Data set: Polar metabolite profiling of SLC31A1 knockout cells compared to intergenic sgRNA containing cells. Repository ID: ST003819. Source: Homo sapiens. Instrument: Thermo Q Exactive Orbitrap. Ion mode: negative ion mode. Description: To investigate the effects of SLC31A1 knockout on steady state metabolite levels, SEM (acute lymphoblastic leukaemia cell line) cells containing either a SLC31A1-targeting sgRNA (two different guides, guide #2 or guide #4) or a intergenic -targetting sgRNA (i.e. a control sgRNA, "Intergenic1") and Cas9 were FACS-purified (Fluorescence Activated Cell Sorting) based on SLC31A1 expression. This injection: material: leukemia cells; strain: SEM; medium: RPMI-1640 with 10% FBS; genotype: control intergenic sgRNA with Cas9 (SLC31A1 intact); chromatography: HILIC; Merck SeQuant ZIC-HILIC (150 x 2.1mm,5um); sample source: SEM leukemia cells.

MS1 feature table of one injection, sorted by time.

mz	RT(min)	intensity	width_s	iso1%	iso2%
259.046	12.51	2.6e5	14	-	-
198.016	12.51	1.9e5	20	-	-
73.029	12.51	1.2e5	15	-	-
277.020	12.51	1.2e5	22	-	-
377.073	12.51	1.1e5	11	-	-
391.052	12.51	1.1e5	41	-	-
72.993	12.51	1.0e5	13	-	-
297.025	12.51	9.9e4	34	-	-
358.955	12.51	9.7e4	8	-	-
321.046	12.52	6.1e5	12	-	-
215.020	12.52	4.4e5	14	-	-
365.036	12.52	1.4e5	13	-	-
297.047	12.52	1.1e5	43	-	-
227.202	12.52	8.9e4	13	-	-
108.004	12.54	8.3e5	8	-	-
261.025	12.54	3.0e5	16	-	-
227.020	12.54	2.6e5	32	-	-
277.056	12.54	2.1e5	14	-	-
213.999	12.54	1.1e5	11	-	-
421.062	12.54	1.0e5	20	-	-
381.048	12.56	2.9e5	14	-	-
303.036	12.56	2.4e5	22	-	-
361.041	12.56	1.8e5	26	-	-
153.019	12.56	1.5e5	22	-	-
349.078	12.56	1.1e5	15	-	-
159.030	12.56	1.1e5	14	-	-
247.046	12.56	1.1e5	29	-	-
468.959	12.56	9.3e4	8	-	-
337.041	12.58	8.2e5	12	17	-
255.015	12.58	9.3e4	28	-	-
153.990	12.60	5.8e5	18	-	-
304.078	12.60	3.9e5	11	-	-
201.004	12.60	1.9e5	12	-	-
181.014	12.60	1.5e5	19	-	-
253.035	12.60	9.1e4	14	-	-
311.041	12.62	1.3e5	12	-	-
198.059	12.64	6.8e5	36	-	-
459.905	12.64	2.4e5	40	-	-
351.038	12.64	1.8e5	16	-	-
286.068	12.64	1.5e5	11	-	-
197.964	12.64	1.2e5	8	-	-
236.105	12.64	9.6e4	26	-	-
246.034	12.64	9.1e4	13	-	-
417.067	12.64	8.9e4	12	-	-
319.031	12.66	3.2e5	13	-	-
363.038	12.66	1.7e5	13	-	-
169.014	12.66	1.0e5	16	-	-
154.046	12.68	3.4e5	23	-	-
197.010	12.68	2.3e5	14	-	-
143.071	12.68	1.4e5	35	-	-
792.940	12.68	1.1e5	20	-	-
197.977	12.70	1.2e6	19	-	-
133.014	12.70	1.1e6	12	-	-
168.012	12.70	1.1e5	45	-	-
198.065	12.72	3.1e5	12	-	-
197.970	12.72	2.7e5	33	-	-
152.997	12.72	1.3e5	27	-	-
277.959	12.72	1.0e5	21	-	-
203.020	12.72	1.0e5	11	-	-
305.051	12.74	9.2e5	14	11	-
211.025	12.74	1.5e5	22	-	-
253.944	12.74	1.2e5	26	-	-
325.041	12.74	9.9e4	11	-	-
377.036	12.76	1.8e5	22	-	-
256.236	12.76	1.1e5	23	-	-
283.264	12.76	9.9e4	14	-	-
162.960	12.76	9.0e4	9	-	-
154.966	12.78	1.3e5	26	-	-
108.004	12.80	1.1e6	12	-	-
117.019	12.80	4.6e5	14	-	-
333.046	12.80	2.7e5	28	-	-
410.019	12.80	1.6e5	15	-	-
154.014	12.80	1.6e5	69	-	-
275.935	12.80	1.4e5	18	-	-
95.014	12.80	1.2e5	41	-	-
366.029	12.80	1.1e5	18	-	-
209.009	12.80	9.7e4	14	-	-
96.009	12.80	9.7e4	34	-	-
198.020	12.80	9.1e4	15	-	-
350.975	12.80	8.8e4	15	-	-
197.999	12.82	6.8e5	41	-	-
385.041	12.82	6.1e5	15	-	-
154.994	12.82	3.0e5	35	-	-
289.020	12.82	1.8e5	12	-	-
107.995	12.82	1.5e5	16	-	-
129.092	12.82	1.2e5	33	-	-
657.890	12.82	9.7e4	19	-	-
656.891	12.82	9.6e4	31	-	-
107.991	12.84	1.5e5	19	-	-
362.993	12.86	2.5e5	147	-	-
124.994	12.86	1.5e5	20	-	-
154.009	12.86	1.2e5	13	-	-
110.991	12.88	1.2e6	41	-	-
197.912	12.88	9.2e5	20	-	-
154.996	12.88	9.1e5	31	-	-
138.986	12.88	5.1e5	43	-	-
125.007	12.88	4.8e5	33	-	-
418.962	12.88	3.9e5	16	-	-
96.004	12.88	2.8e5	27	-	-
275.964	12.88	2.6e5	25	-	-
197.967	12.88	2.5e5	6	-	-
440.944	12.88	1.3e5	18	-	-
233.155	12.88	1.1e5	12	-	-
198.986	12.90	1.3e6	49	-	-
135.986	12.90	7.6e5	42	-	-
139.994	12.90	7.5e5	28	-	-
239.020	12.90	2.7e5	13	-	-
126.986	12.90	2.4e5	26	-	-
124.998	12.90	1.7e5	33	-	-
201.981	12.90	1.5e5	67	-	-
386.045	12.90	1.4e5	13	-	-
327.036	12.90	1.3e5	52	-	-
136.994	12.92	1.3e6	35	8	-
108.004	12.92	1.3e6	11	13	7
219.968	12.92	7.2e5	40	-	-
122.991	12.92	4.9e5	49	-	-
259.961	12.92	3.0e5	35	-	-
167.989	12.92	2.5e5	52	-	-
357.047	12.92	2.2e5	22	-	-
317.052	12.92	1.9e5	24	-	-
331.031	12.92	1.7e5	77	-	-
445.062	12.92	1.1e5	9	-	-
146.025	12.92	9.9e4	9	-	-
297.912	12.94	6.8e5	40	23	-
219.015	12.94	4.4e5	13	-	-
343.031	12.94	3.0e5	12	-	-
153.986	12.94	2.0e5	9	-	-
226.018	12.96	2.2e5	25	-	-
235.942	12.96	2.0e5	15	-	-
153.019	12.96	1.0e5	39	-	-
197.947	12.96	9.8e4	12	-	-
198.002	12.97	4.5e5	9	-	-
461.903	12.97	1.9e5	14	-	-
123.994	12.97	1.8e5	11	-	-
313.056	12.97	1.2e5	21	-	-
325.933	12.97	1.2e5	25	-	-
307.031	12.99	4.9e5	23	-	-
127.004	12.99	2.3e5	49	-	-
276.932	12.99	9.2e4	5	-	-
199.024	12.99	9.0e4	9	-	-
521.983	13.01	1.2e6	14	11	-
201.040	13.01	3.0e5	12	-	-
543.950	13.03	4.2e5	14	33	-
87.009	13.03	2.8e5	9	-	-
271.473	13.03	1.4e5	13	-	-
442.017	13.03	8.8e4	14	-	-
295.031	13.05	3.6e5	15	-	-
512.955	13.05	1.3e5	14	-	-
394.992	13.05	1.2e5	278	-	-
112.988	13.07	1.1e5	8	-	-
427.940	13.07	1.1e5	50	-	-
87.009	13.09	3.8e5	10	-	-
391.052	13.11	3.2e5	13	22	-
145.014	13.11	2.7e5	18	-	-
216.015	13.11	2.5e5	12	-	-
75.009	13.11	1.8e5	17	-	-
305.051	13.13	1.4e6	13	11	-
363.057	13.13	2.6e5	15	-	-
209.009	13.13	2.0e5	15	-	-
309.046	13.13	1.9e5	27	-	-
265.020	13.13	1.1e5	17	-	-
165.019	13.15	4.4e5	78	10	-
281.249	13.15	4.0e5	7	-	-
579.028	13.17	1.2e5	14	-	-
381.031	13.21	4.7e5	12	12	-
236.020	13.23	7.4e5	13	12	-
118.987	13.23	1.1e5	23	-	-
117.986	13.25	2.8e5	23	-	-
353.036	13.25	1.8e5	14	-	-
247.010	13.27	6.0e5	12	10	-
239.871	13.31	9.4e4	28	-	-
247.046	13.31	9.3e4	17	-	-
263.041	13.33	3.8e5	16	11	-
227.020	13.33	2.3e5	14	-	-
265.935	13.33	1.2e5	16	-	-
329.052	13.33	1.2e5	18	-	-
155.035	13.33	1.1e5	13	-	-
137.024	13.33	9.4e4	45	-	-
242.873	13.33	8.9e4	26	-	-
125.024	13.35	3.1e5	13	-	-
313.998	13.35	3.0e5	12	16	-
148.040	13.35	1.0e5	12	-	-
151.004	13.37	2.9e5	13	-	-
203.020	13.37	2.2e5	13	-	-
240.054	13.37	1.1e5	11	-	-
197.009	13.39	4.3e5	13	9	-
217.035	13.39	2.6e5	22	-	-
240.871	13.39	2.0e5	31	-	-
171.030	13.39	1.0e5	16	-	-
321.047	13.41	2.3e5	17	-	-
287.041	13.41	1.8e5	20	-	-
315.036	13.41	1.7e5	36	-	-
237.871	13.41	1.6e5	29	-	-
238.870	13.41	1.5e5	32	-	-
257.030	13.43	3.3e5	13	-	-
243.015	13.43	1.4e5	24	-	-
255.015	13.43	1.3e5	16	-	-
234.872	13.43	1.2e5	31	-	-
159.030	13.45	8.1e5	13	7	-
231.015	13.45	7.4e5	12	8	-
215.020	13.45	1.5e5	14	-	-
375.057	13.47	3.0e5	30	18	-
189.041	13.47	2.8e5	14	-	-
405.068	13.47	1.1e5	28	-	-
261.025	13.49	5.7e5	14	-	-
185.969	13.49	2.8e5	32	-	-
169.014	13.51	1.9e5	18	-	-
312.008	13.51	1.4e5	64	-	-
213.004	13.53	4.3e5	13	11	-
138.968	13.55	2.2e5	30	-	-
393.068	13.55	9.2e4	18	-	-
283.961	13.57	2.6e5	24	-	-
231.955	13.57	1.6e5	31	-	-
252.981	13.57	1.4e5	18	-	-
247.010	13.59	4.4e5	11	10	-
194.940	13.59	1.3e5	37	-	-
196.979	13.59	9.2e4	23	-	-
208.935	13.61	1.5e5	25	-	-
232.925	13.63	1.2e6	25	-	-
292.891	13.63	4.9e5	24	-	-
370.869	13.63	1.5e5	24	-	-
347.026	13.63	1.1e5	21	-	-
310.902	13.65	3.5e5	24	-	-
258.921	13.65	2.9e5	265	-	-
233.924	13.65	2.2e5	25	-	-
234.922	13.65	1.3e5	20	-	-
313.931	13.65	1.1e5	22	-	-
198.004	13.67	2.7e5	76	-	-
370.945	13.67	1.2e5	18	-	-
293.891	13.67	1.0e5	25	-	-
394.986	13.71	1.1e5	174	-	-
193.014	13.75	1.4e5	15	-	-
204.999	13.75	1.0e5	29	-	-
367.052	13.77	7.7e5	23	13	-
215.997	13.77	5.2e5	15	-	-
153.113	13.77	2.7e5	24	-	-
277.020	13.77	2.0e5	39	-	-
285.025	13.77	1.1e5	38	-	-
373.042	13.77	1.0e5	54	-	-
161.009	13.79	3.5e5	21	-	-
145.098	13.79	1.1e5	19	-	-
128.035	13.81	9.8e5	180	8	-
110.025	13.81	6.8e5	7	7	-
111.009	13.81	3.5e5	17	-	-
172.062	13.81	1.8e5	12	-	-
386.008	13.81	1.5e5	13	-	-
380.029	13.81	1.1e5	11	31	-
271.009	13.81	1.0e5	19	-	-
216.051	13.83	4.2e5	12	-	-
284.041	13.83	3.9e5	12	13	-
502.013	13.83	3.0e5	11	27	-
424.036	13.83	3.0e5	13	25	-
364.026	13.83	3.0e5	13	-	-
334.990	13.83	2.2e5	85	22	-
419.988	13.83	1.6e5	11	-	-
361.042	13.83	1.5e5	27	-	-
641.134	13.83	1.3e5	7	-	-
663.116	13.83	1.2e5	8	-	-
423.040	13.83	1.2e5	11	-	-
146.046	13.83	1.1e5	33	-	-
342.045	13.85	1.0e6	13	12	-
196.062	13.85	2.5e5	11	-	-
159.528	13.85	1.4e5	12	-	-
112.988	13.85	1.1e5	9	-	-
358.019	13.85	1.0e5	13	-	-
297.025	13.85	9.4e4	58	-	-
101.024	13.87	2.9e5	12	-	-
166.015	13.87	1.0e5	79	-	-
145.014	13.89	2.9e5	14	-	-
173.009	13.89	1.7e5	18	-	-
301.020	13.89	1.3e5	26	-	-
112.988	13.93	2.5e5	10	-	-
209.009	13.93	1.1e5	15	-	-
139.975	13.95	1.1e5	15	-	-
220.025	13.97	3.2e5	14	14	-
319.031	13.97	2.9e5	18	-	-
170.997	14.03	4.0e5	68	-	-
157.014	14.05	1.3e5	15	-	-
283.961	14.07	3.3e5	24	-	-
350.975	14.11	1.5e5	103	-	-
231.948	14.15	1.6e5	21	-	-
370.944	14.15	1.5e5	19	-	-
225.004	14.15	9.2e4	17	-	-
257.981	14.17	3.2e5	99	17	-
196.979	14.20	1.2e5	50	-	-
292.891	14.26	8.1e5	92	-	-
234.922	14.26	2.2e5	88	-	-
239.140	14.28	1.6e5	276	-	-
174.955	14.30	5.0e5	90	-	-
178.060	14.30	1.6e5	20	-	-
235.079	14.30	9.9e4	20	-	-
173.958	14.32	8.0e5	91	14	-
131.083	14.32	6.6e5	18	6	-
310.902	14.32	5.0e5	93	-	-
233.924	14.34	3.6e5	88	-	-
138.093	14.34	3.1e5	18	-	-
156.944	14.34	2.8e5	94	-	-
195.086	14.34	2.5e5	19	-	-
205.095	14.34	1.4e5	20	-	-
379.207	14.34	8.8e4	13	-	-
183.113	14.36	1.2e6	19	-	-
116.928	14.36	1.2e6	28	-	-
155.947	14.36	3.8e5	90	-	-
293.176	14.38	7.4e5	295	-	-
135.030	14.38	6.3e5	28	-	-
361.042	14.38	1.5e5	34	-	-
235.954	14.40	1.4e5	87	-	-
242.031	14.42	2.4e5	12	14	-
313.931	14.42	2.4e5	78	-	-
187.025	14.42	1.4e5	14	-	-
259.009	14.44	2.2e5	15	13	-
273.025	14.46	2.1e5	17	11	-
294.888	14.46	1.1e5	93	-	-
303.036	14.48	1.3e5	22	-	-
76.970	14.54	9.5e5	209	-	-
293.891	14.62	1.7e5	94	-	-
193.014	14.62	1.4e5	13	-	-
444.024	14.68	1.6e5	16	18	-
213.999	14.74	1.5e5	11	-	-
272.883	14.80	1.2e6	126	-	-
195.906	14.80	8.8e5	135	8	-
192.912	14.80	2.8e5	123	-	-
273.883	14.80	2.5e5	103	-	-
117.929	14.82	1.9e5	87	-	-
96.977	14.86	3.4e5	18	-	-
208.935	14.86	2.1e5	93	-	-
274.880	14.86	1.5e5	135	-	-
350.861	14.96	2.7e5	97	30	28
196.903	14.96	2.4e5	141	-	-
149.009	14.96	9.7e4	16	-	-
112.937	15.00	2.8e5	35	-	-
135.030	15.02	5.0e5	16	-	-
225.004	15.02	1.4e5	17	-	-
358.881	15.08	8.9e4	68	23	-
271.010	15.12	1.4e5	17	-	-
221.155	15.12	1.1e5	285	-	-
209.009	15.16	9.8e4	19	-	-
90.971	15.24	1.8e5	338	-	-
210.932	15.26	9.7e4	93	-	-
286.912	15.32	1.5e5	91	-	-
135.030	15.34	4.7e5	48	-	-
139.007	15.46	1.5e5	118	-	-
381.988	15.48	3.6e5	14	17	-
335.902	15.50	1.1e5	25	-	-
260.874	15.52	5.7e5	19	-	-
407.902	15.52	4.1e5	70	-	-
388.892	15.52	1.7e5	55	-	-
389.037	15.52	1.1e5	17	-	-
192.023	15.52	1.0e5	17	-	-
135.945	15.54	4.5e5	48	-	-
485.879	15.54	2.1e5	50	-	-
336.899	15.56	3.2e5	42	-	-
563.858	15.56	1.0e5	24	-	-
110.940	15.56	1.0e5	22	-	-
331.031	15.56	9.7e4	18	-	-
191.020	15.58	1.4e6	19	-	-
318.858	15.58	9.7e5	16	-	-
158.925	15.58	2.7e5	16	-	-
340.840	15.58	2.6e5	16	-	-
282.856	15.58	1.9e5	20	-	-
245.971	15.58	1.5e5	35	-	-
474.842	15.58	1.5e5	20	-	-
96.960	15.58	1.3e5	12	-	-
358.838	15.58	1.2e5	13	-	-
362.822	15.58	1.1e5	17	-	-
414.876	15.58	9.6e4	28	-	-
372.971	15.58	9.6e4	14	-	-
294.994	15.58	9.4e4	16	-	-
317.874	15.58	9.3e4	29	-	-
174.947	15.58	8.9e4	16	-	-
408.899	15.60	2.7e5	69	-	-
790.943	15.60	1.8e5	23	-	-
137.941	15.60	1.8e5	37	-	-
254.884	15.60	1.7e5	36	-	-
347.026	15.60	8.8e4	14	-	-
466.869	15.62	1.6e5	63	-	-
544.846	15.62	9.6e4	35	-	-
484.880	15.64	8.3e5	46	-	-
562.858	15.64	2.6e5	38	-	-
396.865	15.64	1.7e5	24	-	-
486.876	15.64	1.5e5	50	23	-
115.004	15.64	1.4e5	18	-	-
170.997	15.68	3.6e5	77	-	-
94.993	15.72	2.1e5	94	-	-
398.825	15.80	1.3e5	14	-	-
411.998	15.84	1.2e5	16	-	-
170.997	15.86	4.0e5	11	-	-
96.977	15.88	3.3e5	49	-	-
283.962	15.96	3.1e5	79	-	-
170.997	15.98	3.6e5	106	-	-
96.977	15.98	3.2e5	6	-	-
310.902	16.00	5.0e5	88	-	-
446.943	16.00	1.3e5	24	17	-
467.141	16.02	1.8e5	185	-	-
196.979	16.02	1.2e5	83	-	-
370.869	16.04	2.4e5	72	29	22
444.948	16.06	9.1e5	24	18	-
292.892	16.06	7.6e5	88	-	-
138.002	16.06	2.2e5	24	-	-
234.922	16.08	1.9e5	123	-	-
